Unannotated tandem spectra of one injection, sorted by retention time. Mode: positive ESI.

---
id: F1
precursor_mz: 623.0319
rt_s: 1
moz: [623.0329,540.0048,477.9891,558.0181,475.9915,393.9730,455.9888,415.9704,541.0105,413.9736]
RelativeIntensity: [10000,7823,3149,2739,1520,1495,1446,1067,1057,892]

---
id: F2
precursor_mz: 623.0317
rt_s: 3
moz: [623.0325,540.0062,558.0156,477.9883,475.9958,393.9700,455.9854,415.9727,413.9768,331.9546]
RelativeIntensity: [10000,8778,2410,2343,2163,1797,1344,1101,1090,1046]

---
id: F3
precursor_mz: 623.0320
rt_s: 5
moz: [623.0321,540.0068,477.9890,558.0164,455.9890,393.9705,475.9946,415.9716,413.9772,351.9599]
RelativeIntensity: [10000,7496,2672,2590,1661,1597,1579,1003,940,803]

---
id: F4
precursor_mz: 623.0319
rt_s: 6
moz: [623.0323,540.0057,477.9892,558.0167,475.9942,393.9699,455.9845,413.9770,415.9729,541.0072]
RelativeIntensity: [10000,8084,3367,2883,1758,1732,1374,1230,1058,996]

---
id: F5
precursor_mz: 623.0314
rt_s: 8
moz: [623.0322,540.0070,477.9890,558.0175,455.9865,393.9715,475.9946,413.9782,541.0093,415.9713]
RelativeIntensity: [10000,7369,2721,2418,1425,1410,1403,1147,965,886]

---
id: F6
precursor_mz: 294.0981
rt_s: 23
moz: [124.0391,294.0962,141.0540,125.0600,139.0392,153.0543,129.0169,97.0669,237.1104,125.0420]
RelativeIntensity: [10000,8579,5923,3518,2228,1750,1243,1049,867,826]

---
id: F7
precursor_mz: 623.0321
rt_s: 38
moz: [623.0314,540.0057,477.9893,558.0178,455.9868,475.9928,393.9698,415.9722,413.9782,541.0066]
RelativeIntensity: [10000,8935,2992,2640,1971,1801,1543,1151,1105,1076]

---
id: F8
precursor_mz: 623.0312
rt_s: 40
moz: [623.0314,540.0063,477.9882,558.0150,475.9958,393.9714,455.9878,415.9709,331.9547,413.9775]
RelativeIntensity: [10000,7284,3204,2685,1860,1792,1293,1179,950,932]

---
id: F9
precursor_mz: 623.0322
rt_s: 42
moz: [623.0325,540.0069,477.9889,558.0167,393.9725,475.9949,455.9863,541.0104,413.9766,415.9745]
RelativeIntensity: [10000,7534,2905,2439,1922,1389,1369,1268,1040,1034]

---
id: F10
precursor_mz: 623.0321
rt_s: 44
moz: [623.0318,540.0052,477.9894,558.0160,475.9934,393.9721,455.9882,413.9747,331.9548,415.9743]
RelativeIntensity: [10000,7685,3138,2355,1749,1537,1236,1164,1079,1070]

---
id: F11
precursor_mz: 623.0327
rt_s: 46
moz: [623.0314,540.0059,558.0149,477.9898,393.9731,475.9948,455.9887,413.9793,415.9744,331.9562]
RelativeIntensity: [10000,7700,2706,2455,1555,1465,1311,1310,1022,975]

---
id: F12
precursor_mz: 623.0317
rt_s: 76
moz: [623.0314,540.0057,477.9892,558.0186,475.9967,393.9717,455.9873,413.9758,331.9552,541.0035]
RelativeIntensity: [10000,7498,2942,2717,1523,1442,1415,1281,950,896]

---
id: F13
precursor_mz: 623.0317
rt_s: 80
moz: [623.0325,540.0056,477.9887,558.0170,455.9871,475.9916,393.9713,413.9760,331.9538,415.9719]
RelativeIntensity: [10000,7798,2953,2478,1700,1587,1462,1412,960,889]

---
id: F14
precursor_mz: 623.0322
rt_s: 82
moz: [623.0333,540.0055,477.9889,558.0166,475.9942,393.9712,455.9856,413.9790,415.9711,331.9537]
RelativeIntensity: [10000,8113,3307,2539,1637,1376,1283,1098,1058,909]

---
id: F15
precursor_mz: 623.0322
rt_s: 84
moz: [623.0317,540.0059,558.0165,477.9880,475.9938,393.9702,455.9871,415.9731,331.9554,541.0093]
RelativeIntensity: [10000,9078,3125,2963,1974,1812,1620,1047,932,918]

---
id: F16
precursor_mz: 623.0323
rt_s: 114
moz: [623.0320,540.0065,558.0159,477.9892,455.9873,475.9951,393.9706,415.9734,413.9763,331.9543]
RelativeIntensity: [10000,8329,3008,2878,1709,1685,1649,1269,1242,917]

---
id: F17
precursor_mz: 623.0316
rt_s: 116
moz: [623.0320,540.0067,477.9890,558.0176,455.9879,475.9936,393.9706,415.9712,413.9768,541.0074]
RelativeIntensity: [10000,7989,3419,2731,1624,1505,1431,1289,1113,901]

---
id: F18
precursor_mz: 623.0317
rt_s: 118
moz: [623.0326,540.0068,477.9888,558.0184,393.9708,475.9931,455.9857,413.9779,541.0084,415.9731]
RelativeIntensity: [10000,8397,3248,2896,1895,1771,1577,1230,1228,953]

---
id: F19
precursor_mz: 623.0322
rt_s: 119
moz: [623.0322,540.0059,477.9889,558.0163,393.9695,475.9922,455.9867,415.9719,413.9761,331.9528]
RelativeIntensity: [10000,7412,2902,2685,1772,1748,1435,1169,1161,948]

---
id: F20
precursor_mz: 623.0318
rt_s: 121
moz: [623.0325,540.0069,477.9894,558.0155,475.9939,393.9711,455.9886,413.9768,415.9686,541.0087]
RelativeIntensity: [10000,8525,3454,2694,2002,1686,1496,1104,1087,1053]

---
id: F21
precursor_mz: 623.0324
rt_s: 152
moz: [623.0323,540.0062,477.9899,558.0157,475.9946,393.9723,413.9791,541.0110,455.9892,415.9746]
RelativeIntensity: [10000,7493,2863,2672,1695,1456,1277,1268,1223,1145]

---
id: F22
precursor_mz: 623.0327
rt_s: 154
moz: [623.0319,540.0062,477.9900,558.0178,455.9879,475.9940,393.9692,415.9714,413.9748,541.0070]
RelativeIntensity: [10000,7514,2251,2067,1530,1510,1356,1095,964,958]

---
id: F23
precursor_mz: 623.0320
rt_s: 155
moz: [623.0325,540.0061,477.9898,558.0178,475.9936,393.9720,455.9892,541.0063,415.9730,413.9781]
RelativeIntensity: [10000,8288,2786,2682,2165,1466,1131,977,918,787]

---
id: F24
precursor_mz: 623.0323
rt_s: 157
moz: [623.0322,540.0060,477.9891,558.0193,475.9923,393.9703,413.9760,541.0107,455.9875,415.9712]
RelativeIntensity: [10000,7265,2676,2322,1823,1768,1237,1086,1077,990]

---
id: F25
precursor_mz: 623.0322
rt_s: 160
moz: [623.0323,540.0064,477.9894,558.0183,475.9953,455.9883,413.9746,393.9710,415.9742,541.0088]
RelativeIntensity: [10000,8695,3860,2624,1825,1757,1358,1356,1136,954]

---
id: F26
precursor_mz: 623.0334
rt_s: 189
moz: [623.0328,540.0060,477.9901,558.0178,475.9922,455.9872,393.9715,331.9548,415.9736,541.0091]
RelativeIntensity: [10000,7450,2441,2301,1664,1301,1249,932,929,891]

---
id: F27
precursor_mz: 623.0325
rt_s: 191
moz: [623.0323,540.0062,477.9891,558.0151,475.9954,393.9697,455.9878,541.0063,413.9787,415.9712]
RelativeIntensity: [10000,8264,2823,2273,1534,1421,1309,1067,1054,842]

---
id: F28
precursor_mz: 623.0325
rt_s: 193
moz: [623.0323,540.0064,477.9898,558.0159,475.9942,393.9721,455.9874,415.9722,331.9531,413.9758]
RelativeIntensity: [10000,7421,2354,2226,1570,1327,1279,1224,979,859]

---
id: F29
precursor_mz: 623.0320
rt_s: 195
moz: [623.0322,540.0066,477.9895,558.0168,393.9717,475.9911,415.9739,413.9780,455.9890,541.0085]
RelativeIntensity: [10000,8462,2868,2852,1456,1359,1197,1132,1053,1034]

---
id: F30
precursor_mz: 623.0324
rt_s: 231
moz: [623.0330,540.0066,477.9883,558.0182,475.9921,455.9874,393.9717,413.9790,415.9724,541.0090]
RelativeIntensity: [10000,7894,3919,3096,1725,1589,1507,1426,1285,929]

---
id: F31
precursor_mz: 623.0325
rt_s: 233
moz: [623.0321,540.0062,477.9893,558.0170,393.9704,475.9937,455.9855,415.9742,413.9738,331.9544]
RelativeIntensity: [10000,9218,3063,2181,1805,1624,1574,1276,1052,976]

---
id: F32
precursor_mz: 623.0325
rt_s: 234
moz: [623.0316,540.0070,477.9895,558.0183,393.9708,475.9944,455.9886,541.0074,415.9733,331.9536]
RelativeIntensity: [10000,7619,3034,2266,1723,1583,1454,1170,1021,875]

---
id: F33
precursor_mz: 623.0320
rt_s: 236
moz: [623.0328,540.0061,558.0178,477.9888,475.9923,393.9726,455.9873,541.0096,415.9720,413.9743]
RelativeIntensity: [10000,8088,2815,2758,1822,1386,1328,1069,905,893]

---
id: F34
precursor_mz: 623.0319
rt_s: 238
moz: [623.0333,540.0057,477.9908,558.0160,393.9706,475.9941,455.9879,415.9727,541.0063,331.9542]
RelativeIntensity: [10000,7530,3043,2808,1724,1674,1559,1106,1016,834]

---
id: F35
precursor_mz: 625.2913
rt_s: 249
moz: [622.0295,625.2912,623.0318,540.0055,558.0168,477.9903]
RelativeIntensity: [10000,4871,2788,1384,443,410]

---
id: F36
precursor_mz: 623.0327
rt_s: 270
moz: [623.0326,540.0066,477.9886,558.0176,475.9935,393.9725,413.9763,455.9880,415.9761,331.9530]
RelativeIntensity: [10000,7055,3151,2517,1852,1680,1488,1339,1036,1015]

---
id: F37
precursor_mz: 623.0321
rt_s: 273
moz: [623.0312,540.0057,477.9894,558.0150,475.9944,393.9719,455.9871,415.9726,437.1939,413.9785]
RelativeIntensity: [10000,7428,2639,2592,1682,1365,1252,1216,925,890]

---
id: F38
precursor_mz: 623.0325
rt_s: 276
moz: [623.0320,540.0057,477.9902,558.0163,455.9870,393.9700,475.9930,415.9737,331.9558,413.9738]
RelativeIntensity: [10000,7381,3536,2774,1808,1677,1306,972,862,726]

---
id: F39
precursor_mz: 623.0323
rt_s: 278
moz: [623.0327,540.0059,477.9881,558.0157,475.9927,393.9695,455.9843,413.9767,415.9709,541.0104]
RelativeIntensity: [10000,8266,3319,2617,1491,1373,1198,1129,1077,1055]

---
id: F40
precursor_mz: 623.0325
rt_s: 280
moz: [623.0316,540.0060,558.0171,477.9887,393.9708,475.9959,455.9856,415.9719,541.0081,413.9776]
RelativeIntensity: [10000,7669,2444,2293,1620,1592,1266,1234,1027,818]

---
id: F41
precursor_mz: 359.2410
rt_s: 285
moz: [359.2424,123.0813,137.0964,149.0591,153.0915,111.0456,121.1038,95.0868,99.0430,113.0596]
RelativeIntensity: [10000,1255,1219,823,695,669,659,602,602,587]

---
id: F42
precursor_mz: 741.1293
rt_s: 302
moz: [197.0917,185.0554,312.1374,411.1834,429.1923,233.1068,232.0989,412.1859,123.0422,430.1935]
RelativeIntensity: [10000,7090,3042,2854,2512,1993,1970,1726,1484,1432]

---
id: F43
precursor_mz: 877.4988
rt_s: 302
moz: [346.1754,445.2448,638.3798,199.1070,397.2428,446.2483,318.1850,347.1765,539.3201,360.1941]
RelativeIntensity: [10000,9185,6406,4124,2847,2847,2837,2749,2698,2102]

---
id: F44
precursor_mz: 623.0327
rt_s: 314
moz: [623.0324,540.0057,477.9882,558.0157,475.9937,393.9689,541.0075,455.9877,413.9788,415.9731]
RelativeIntensity: [10000,7466,2728,2606,1845,1324,1249,1175,921,902]

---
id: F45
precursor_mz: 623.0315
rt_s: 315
moz: [623.0327,540.0068,477.9886,558.0164,393.9699,455.9854,475.9950,415.9727,331.9548,541.0068]
RelativeIntensity: [10000,7510,3152,2333,1615,1539,1508,964,872,848]

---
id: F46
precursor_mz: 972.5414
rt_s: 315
moz: [334.1780,445.2450,346.1764,542.2963,516.2828,446.2513,360.1908,624.3713,397.2448,335.1813]
RelativeIntensity: [10000,9341,8833,3582,3394,3018,2742,2590,2561,2505]

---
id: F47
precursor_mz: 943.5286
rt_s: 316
moz: [263.1400,445.2467,346.1764,199.1105,638.3849,360.1923,539.3263,446.2486,97.0640,137.0578]
RelativeIntensity: [10000,5859,5386,1781,1655,1533,1469,1256,1145,1075]

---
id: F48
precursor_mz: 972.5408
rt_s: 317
moz: [334.1765,445.2449,346.1758,360.1925,542.2991,624.3710,516.2821,841.4809,397.2463,335.1796]
RelativeIntensity: [10000,8838,5249,4919,4021,3628,2422,2184,2158,1896]

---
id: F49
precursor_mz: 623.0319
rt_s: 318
moz: [623.0317,540.0068,477.9901,558.0159,393.9696,475.9953,455.9847,415.9730,413.9764,541.0077]
RelativeIntensity: [10000,7812,3433,3409,1783,1737,1425,1041,1028,938]

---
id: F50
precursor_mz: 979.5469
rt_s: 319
moz: [334.1766,445.2452,346.1765,360.1914,542.2979,638.3870,516.2828,841.4816,446.2474,335.1788]
RelativeIntensity: [10000,8481,5483,4602,3950,3672,2708,2220,2155,2037]

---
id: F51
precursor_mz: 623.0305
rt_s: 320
moz: [623.0325,540.0049,477.9881,558.0176,393.9705,475.9933,455.9879,541.0043,415.9704,413.9788]
RelativeIntensity: [10000,8854,2634,2225,2064,1570,1369,1094,909,834]

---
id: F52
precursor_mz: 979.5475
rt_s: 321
moz: [334.1766,445.2453,346.1767,360.1918,542.2968,638.3875,446.2486,516.2825,397.2459,335.1789]
RelativeIntensity: [10000,8735,5361,4412,3354,3301,2323,2227,2218,1802]

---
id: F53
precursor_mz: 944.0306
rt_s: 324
moz: [277.1558,445.2455,346.1772,624.3746,542.2979,360.1920,278.1589,841.4857,199.1079,446.2465]
RelativeIntensity: [10000,6694,4299,3569,2212,2120,2073,1636,1421,1343]

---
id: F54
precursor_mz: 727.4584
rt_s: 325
moz: [727.4599,123.0416,181.0865,123.0799,209.0788,237.1095,325.1668,121.0623,137.0599,253.1034]
RelativeIntensity: [10000,1265,1208,970,967,908,793,787,781,781]

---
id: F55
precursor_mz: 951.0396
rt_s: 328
moz: [277.1546,445.2466,346.1754,638.3865,199.1077,360.1932,446.2491,397.2437,639.3918,278.1580]
RelativeIntensity: [10000,9312,5425,4553,2446,2277,2157,1803,1644,1431]

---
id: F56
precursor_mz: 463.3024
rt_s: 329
moz: [463.3042,123.0807,169.0845,461.2905,107.0837,121.0994,163.1107,122.0942,111.0828,255.1241]
RelativeIntensity: [10000,2047,938,809,750,709,617,529,513,496]

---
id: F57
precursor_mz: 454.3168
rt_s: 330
moz: [194.0817,166.0860,149.0600,181.0867,195.0650,121.0638,123.0813,153.0898,167.0717,93.0686]
RelativeIntensity: [10000,5649,4016,1925,1763,1678,1300,897,876,781]

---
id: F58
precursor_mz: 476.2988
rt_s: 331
moz: [473.3452,474.3484,476.2968,193.0823,364.1767,137.0583]
RelativeIntensity: [10000,4473,1877,483,420,402]

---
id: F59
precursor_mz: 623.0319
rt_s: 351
moz: [623.0321,540.0053,477.9909,558.0152,475.9930,393.9701,455.9873,413.9791,541.0049,415.9708]
RelativeIntensity: [10000,8883,2592,2326,2188,1735,1618,1320,1003,954]

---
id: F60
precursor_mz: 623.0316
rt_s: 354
moz: [623.0325,540.0053,477.9882,558.0195,393.9725,415.9709,475.9985,455.9840,541.0108,331.9568]
RelativeIntensity: [10000,7131,2670,2204,1636,1370,1088,1050,742,561]

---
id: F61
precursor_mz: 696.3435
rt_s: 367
moz: [581.2431,637.3071,659.2888,582.2491,638.3103,525.1820,393.0880,660.2867,526.1839,639.3119]
RelativeIntensity: [10000,8296,6138,3662,2444,2302,1704,871,760,731]

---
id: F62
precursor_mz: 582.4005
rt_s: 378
moz: [232.1335,230.1173,276.1230,322.1289,304.1185,294.1332,204.1385,169.0491,248.1281,202.1221]
RelativeIntensity: [10000,8745,8291,5811,4280,3433,3030,2695,2310,2040]

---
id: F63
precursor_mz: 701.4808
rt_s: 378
moz: [701.4808,123.0413,122.0959,209.0786,341.1549,385.1856,295.1511,181.0852,197.0782,223.0917]
RelativeIntensity: [10000,685,675,481,432,392,381,349,349,338]

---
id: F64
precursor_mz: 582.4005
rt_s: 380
moz: [230.1180,302.1013,276.1242,179.0332,223.1432,325.2110,409.2665,232.1314,521.3961,181.0838]
RelativeIntensity: [10000,4634,4409,2333,2103,2103,2103,2006,1874,1835]

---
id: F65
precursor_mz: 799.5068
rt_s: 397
moz: [799.5131,407.2390,123.0424,488.2967,237.1138,184.0726,195.0991,197.0771,137.0569,443.2251]
RelativeIntensity: [10000,3953,2434,2319,2227,1615,1555,1378,1288,1284]

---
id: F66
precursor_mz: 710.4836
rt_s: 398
moz: [330.1336,376.1392,302.1397,348.1445,284.1280,386.1969,286.1442,394.1516,312.1236,404.2063]
RelativeIntensity: [10000,7817,6733,6465,5781,4133,3853,2888,2839,2585]

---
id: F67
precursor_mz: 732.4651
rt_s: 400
moz: [732.4644,730.4499,676.4038,674.3849,123.0419,137.0578,672.4589]
RelativeIntensity: [10000,7319,477,450,380,359,349]

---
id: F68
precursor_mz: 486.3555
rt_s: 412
moz: [486.3563,123.0414,374.2296,137.0580,255.1224,237.1091,209.0798,123.0808,179.1044,223.0960]
RelativeIntensity: [10000,4363,4353,3450,2673,2441,2415,2369,2054,1998]

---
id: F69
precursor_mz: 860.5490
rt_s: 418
moz: [860.5490,858.5333,804.4848,123.0408,137.0565,805.4899,209.0783]
RelativeIntensity: [10000,3259,316,185,176,170,164]

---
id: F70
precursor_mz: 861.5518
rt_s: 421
moz: [861.5546,471.2373,415.1760,527.2996,528.3041,472.2408,858.5359,619.2897,859.5421,416.1801]
RelativeIntensity: [10000,8409,7919,7732,3006,2252,2010,1951,1912,1911]

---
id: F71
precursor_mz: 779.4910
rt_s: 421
moz: [779.4912,777.4766,776.5186]
RelativeIntensity: [10000,9595,468]

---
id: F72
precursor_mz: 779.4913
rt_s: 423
moz: [779.4896,777.4753,137.0573,123.0408,184.0736,723.4266,295.1210,776.5107,123.0797,237.1089]
RelativeIntensity: [10000,2607,483,439,417,391,387,387,353,344]

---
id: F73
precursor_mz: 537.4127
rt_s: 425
moz: [537.4136,122.0962,255.1568,237.1101,123.0427,251.1240,181.0847,295.1521,293.1394,123.0802]
RelativeIntensity: [10000,1042,910,637,604,554,541,538,524,479]

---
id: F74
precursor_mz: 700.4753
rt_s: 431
moz: [700.4771,320.1499,640.4553,588.3519,528.3283,641.4595,123.0417,274.1441,137.0576,255.1194]
RelativeIntensity: [10000,1749,1621,1068,911,790,581,466,411,400]

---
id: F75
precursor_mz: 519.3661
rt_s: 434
moz: [517.3778,519.3684,517.4580,122.0957,181.0837,255.1174,209.0770,183.0629,459.4210,347.1842]
RelativeIntensity: [10000,3054,1733,1597,1331,1121,969,884,829,780]

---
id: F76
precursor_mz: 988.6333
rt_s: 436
moz: [988.6337,986.6187,123.0425,932.5725,181.0831,137.0588,237.1123,985.6530,265.1069,933.5671]
RelativeIntensity: [10000,1669,203,175,149,126,114,110,102,101]

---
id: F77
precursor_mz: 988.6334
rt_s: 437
moz: [988.6326,986.6227,123.0425,255.1210,137.0590,237.1118,195.0995,271.1150,211.0914,932.5652]
RelativeIntensity: [10000,1949,182,154,126,121,113,110,109,97]

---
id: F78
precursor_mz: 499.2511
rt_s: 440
moz: [123.0412,181.0844,255.1198,237.1099,193.0846,179.0685,122.0957,295.1520,223.0937,195.0977]
RelativeIntensity: [10000,6396,5830,4976,4878,4185,3989,3860,3853,3708]

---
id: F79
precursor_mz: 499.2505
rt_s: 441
moz: [123.0410,181.0836,255.1186,237.1107,195.1002,197.0777,251.1255,235.1285,295.1461,223.0942]
RelativeIntensity: [10000,6460,4714,4253,3967,3601,3359,3181,3113,2932]

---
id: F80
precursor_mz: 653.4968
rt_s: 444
moz: [653.4963,123.0410,181.0837,237.1110,295.1524,195.0994,311.1461,137.0573,209.0801,183.0632]
RelativeIntensity: [10000,1018,999,783,757,756,717,713,644,582]

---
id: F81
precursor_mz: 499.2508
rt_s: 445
moz: [123.0423,181.0840,255.1206,237.1104,195.0987,122.0943,295.1549,223.0943,251.1285,121.0622]
RelativeIntensity: [10000,9751,7275,5957,5898,5801,5059,4548,4424,4229]

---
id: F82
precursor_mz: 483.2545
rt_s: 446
moz: [122.0959,123.0413,181.0844,237.1074,483.2579,209.0780,223.0948,295.1483,193.0845,235.1309]
RelativeIntensity: [10000,6172,4172,3618,3025,3020,2827,2795,2747,2512]

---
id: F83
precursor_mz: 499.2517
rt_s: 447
moz: [123.0413,181.0818,497.4139,197.0790,255.1202,237.1108,195.0975,193.0821,311.1506,499.2467]
RelativeIntensity: [10000,9673,8608,8037,7720,6636,6343,6177,5615,4822]

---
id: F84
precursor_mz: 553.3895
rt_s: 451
moz: [550.6284,122.0960,181.0841,551.6352,123.0418,313.1750,295.1528,209.0795,251.1253,137.0580]
RelativeIntensity: [10000,6592,6187,5195,4778,3770,3726,3264,3174,2720]

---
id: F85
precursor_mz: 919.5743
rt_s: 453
moz: [919.5762,916.6099,917.6102,137.0572,915.6176,181.0831,197.0786,255.1206,325.1627,123.0421]
RelativeIntensity: [10000,2112,1356,393,378,275,257,229,221,212]

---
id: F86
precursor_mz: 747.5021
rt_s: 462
moz: [747.5013,269.1030,744.5391,251.0912,745.5391,687.4836,688.4845,233.0813,255.1201,123.0406]
RelativeIntensity: [10000,3164,2455,2402,1541,1439,851,781,718,663]

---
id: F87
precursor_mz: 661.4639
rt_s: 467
moz: [661.4642,225.0757,601.4441,658.5035,489.3205,549.3378,659.5056,602.4458,207.0646,329.1573]
RelativeIntensity: [10000,2751,1951,1339,1221,935,729,704,596,574]

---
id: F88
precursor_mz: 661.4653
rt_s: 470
moz: [661.4644,225.0766,659.5053,123.0426,329.1584,181.0842,658.5043,197.0789,549.3406,255.1217]
RelativeIntensity: [10000,4282,1930,1907,1726,1556,1552,1246,1139,1125]

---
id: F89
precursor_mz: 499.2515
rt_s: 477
moz: [123.0426,181.0844,137.0562,195.0991,237.1100,255.1213,295.1526,197.0799,253.1084,267.1207]
RelativeIntensity: [10000,9038,6245,5830,5747,5054,4775,4495,3870,3767]

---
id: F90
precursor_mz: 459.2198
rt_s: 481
moz: [457.3505,123.0418,255.1194,181.0840,137.0579,197.0795,269.1367,179.0688,183.0626,193.0832]
RelativeIntensity: [10000,2708,1897,1785,1577,1418,1273,1228,947,944]

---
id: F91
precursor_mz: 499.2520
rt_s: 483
moz: [123.0412,181.0830,255.1206,137.0571,195.1007,197.0788,237.1115,209.0805,122.0955,223.0950]
RelativeIntensity: [10000,7451,5850,5562,5151,4829,4622,4587,4316,3848]

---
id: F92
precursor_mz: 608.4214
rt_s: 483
moz: [608.4194,605.4199,181.0826,123.0414,209.0801,197.0816,237.1091,295.1513,329.1581,323.1435]
RelativeIntensity: [10000,1896,1886,1464,1125,1069,1036,1007,975,886]

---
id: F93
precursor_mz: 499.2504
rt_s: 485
moz: [123.0409,237.1092,181.0832,209.0776,121.0624,195.0990,137.0564,197.0784,122.0950,255.1213]
RelativeIntensity: [10000,5781,4998,4067,3628,3442,3413,3408,2808,2795]

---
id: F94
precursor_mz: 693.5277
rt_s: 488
moz: [693.5281,411.2728,123.0422,329.1559,255.1224,181.0846,388.2066,385.1859,137.0580,341.1619]
RelativeIntensity: [10000,469,356,347,264,254,192,192,191,184]

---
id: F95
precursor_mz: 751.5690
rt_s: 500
moz: [751.5694,123.0414,387.2018,469.3136,255.1186,329.1580,237.1122,193.0815,137.0568,209.0779]
RelativeIntensity: [10000,372,325,298,296,267,257,236,217,202]

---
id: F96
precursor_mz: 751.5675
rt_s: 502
moz: [751.5690,123.0418,137.0565,181.0835,255.1212,209.0770,179.0650,387.1993,313.1620,195.0981]
RelativeIntensity: [10000,1002,855,825,801,790,786,784,661,610]

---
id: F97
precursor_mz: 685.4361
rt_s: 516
moz: [685.4363]
RelativeIntensity: [10000]

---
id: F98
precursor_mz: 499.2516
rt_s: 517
moz: [123.0413,237.1092,137.0594,181.0829,195.1015,209.0798,251.1270,183.0648,255.1196,139.0741]
RelativeIntensity: [10000,6045,5757,5034,4893,4819,4675,4531,4292,4028]

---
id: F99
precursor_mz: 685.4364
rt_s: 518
moz: [685.4365]
RelativeIntensity: [10000]

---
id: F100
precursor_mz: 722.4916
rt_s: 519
moz: [685.4368,686.4395,551.3295,495.2659,607.3915,663.4544,552.3333,608.3951,496.2699,664.4571]
RelativeIntensity: [10000,2101,2021,1949,1804,1057,781,698,578,477]

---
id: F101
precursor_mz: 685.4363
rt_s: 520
moz: [685.4360,329.1576]
RelativeIntensity: [10000,52]

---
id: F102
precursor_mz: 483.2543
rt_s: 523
moz: [123.0412,122.0962,181.0838,209.0784,483.2591,195.0980,179.0693,193.0830,137.0580,295.1497]
RelativeIntensity: [10000,9126,6738,6318,5508,5400,4983,4360,3811,3735]

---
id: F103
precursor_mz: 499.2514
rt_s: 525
moz: [123.0412,255.1176,181.0844,237.1091,209.0795,179.1062,179.0656,197.0768,137.0568,223.0926]
RelativeIntensity: [10000,7573,6250,5361,4553,4297,4204,4004,3879,3672]

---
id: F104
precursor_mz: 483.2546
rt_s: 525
moz: [122.0970,123.0412,181.0823,295.1519,137.0560,237.1077,255.1218,195.0984,209.0806,121.0616]
RelativeIntensity: [10000,9673,8804,8203,7202,6870,6841,6348,5688,5435]

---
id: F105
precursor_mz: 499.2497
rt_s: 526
moz: [123.0417,181.0835,255.1218,137.0562,237.1094,195.1006,295.1493,197.0802,179.0687,497.2713]
RelativeIntensity: [10000,8652,7793,6816,6592,6548,6113,4304,4180,4031]

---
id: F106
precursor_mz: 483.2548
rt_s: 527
moz: [122.0958,237.1077,123.0409,181.0832,195.0989,255.1194,209.0782,277.1410,223.0937,251.1249]
RelativeIntensity: [10000,6377,5728,5630,4502,3975,3967,3713,3477,3389]

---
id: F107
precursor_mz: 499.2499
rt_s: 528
moz: [123.0414,137.0572,197.0779,179.0676,195.0991,181.0818,255.1192,235.1281,179.1060,295.1493]
RelativeIntensity: [10000,5908,5273,5000,4924,4309,4150,4009,3982,3936]

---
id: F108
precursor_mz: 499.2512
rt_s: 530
moz: [123.0414,255.1206,181.0840,195.0997,237.1121,183.0622,209.0809,122.0957,197.0790,137.0570]
RelativeIntensity: [10000,6514,6260,5469,4551,3977,3870,3699,3601,3372]

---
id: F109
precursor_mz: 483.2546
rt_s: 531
moz: [122.0966,181.0832,237.1091,123.0417,195.0981,197.0787,209.0784,251.1268,255.1205,295.1464]
RelativeIntensity: [10000,8584,7178,7129,5879,5601,4983,4644,4280,4097]

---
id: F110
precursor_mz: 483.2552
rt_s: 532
moz: [122.0958,123.0421,181.0825,209.0791,195.0991,237.1098,295.1501,223.0946,351.1786,193.0840]
RelativeIntensity: [10000,9946,5796,5391,5059,4802,4221,3384,3120,3110]

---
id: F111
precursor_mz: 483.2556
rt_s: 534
moz: [123.0412,237.1099,122.0966,223.0947,181.0835,277.1403,255.1209,295.1512,251.1230,195.0997]
RelativeIntensity: [10000,8403,7095,5874,5479,4194,4087,3677,3652,3594]

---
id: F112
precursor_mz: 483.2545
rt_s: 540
moz: [123.0415,181.0835,237.1105,122.0961,295.1498,209.0787,483.2601,223.0936,197.0790,251.0912]
RelativeIntensity: [10000,9517,8662,7266,4824,4534,4270,4094,4077,3972]

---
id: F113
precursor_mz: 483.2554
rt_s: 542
moz: [123.0410,181.0844,237.1121,209.0786,295.1529,223.0934,121.0609,137.0572,197.0781,122.0966]
RelativeIntensity: [10000,9492,8755,8013,5845,5698,5581,5093,5093,4990]

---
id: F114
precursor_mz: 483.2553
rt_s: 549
moz: [123.0416,237.1110,181.0823,209.0782,195.0990,223.0917,483.2553,193.0842,351.1818,295.1505]
RelativeIntensity: [10000,7690,7231,5825,5674,5298,5234,5210,4895,4463]

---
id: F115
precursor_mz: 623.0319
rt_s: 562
moz: [623.0334,540.0062,477.9890,558.0146,475.9914,393.9693,455.9850,415.9731,413.9790,541.0079]
RelativeIntensity: [10000,8218,3548,3319,1647,1643,1191,1137,996,888]

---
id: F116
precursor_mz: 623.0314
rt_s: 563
moz: [623.0308,540.0052,477.9890,558.0156,393.9721,475.9961,455.9858,541.0076,415.9751,413.9725]
RelativeIntensity: [10000,7860,2950,2612,1692,1589,1539,1048,1047,1025]

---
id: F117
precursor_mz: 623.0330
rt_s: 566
moz: [623.0323,540.0046,477.9904,558.0156,475.9997,393.9689,455.9900,331.9536,541.0098,415.9753]
RelativeIntensity: [10000,7306,3001,2355,1564,1346,1085,863,765,642]

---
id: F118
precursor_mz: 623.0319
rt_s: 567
moz: [623.0311,540.0055,477.9886,558.0168,475.9910,393.9727,455.9865,541.0085,413.9764,415.9709]
RelativeIntensity: [10000,6981,2642,2170,1535,1470,1152,925,915,915]

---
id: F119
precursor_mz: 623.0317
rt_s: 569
moz: [623.0319,540.0062,477.9889,558.0190,455.9868,475.9940,393.9707,413.9778,541.0147,415.9719]
RelativeIntensity: [10000,8461,2732,2437,1493,1493,1409,1118,1035,839]

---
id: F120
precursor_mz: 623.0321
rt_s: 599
moz: [623.0327,540.0072,477.9885,558.0165,455.9883,475.9932,393.9701,415.9714,413.9784,541.0091]
RelativeIntensity: [10000,8497,3138,2498,1873,1833,1421,1371,1210,1106]

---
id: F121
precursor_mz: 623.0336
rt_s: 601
moz: [623.0343,540.0078,477.9924,558.0191,475.9958,455.9896,393.9724,413.9787,415.9743,541.0108]
RelativeIntensity: [10000,8013,3210,3037,1812,1657,1494,1341,1311,987]

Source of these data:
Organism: Hansfordia pulvinata
Instrument: impact HD
Preparation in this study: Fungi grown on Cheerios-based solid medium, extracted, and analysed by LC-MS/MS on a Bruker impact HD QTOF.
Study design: Diverse fungal isolates were grown on a Cheerios-based medium and their extracts profiled by LC-MS/MS for GNPS molecular networking. Runs include fungal samples, medium controls, blanks and pooled QC.
Sample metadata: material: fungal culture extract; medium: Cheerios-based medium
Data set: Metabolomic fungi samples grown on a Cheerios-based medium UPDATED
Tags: Metabolomic, fungi, Microbes, Cheerios
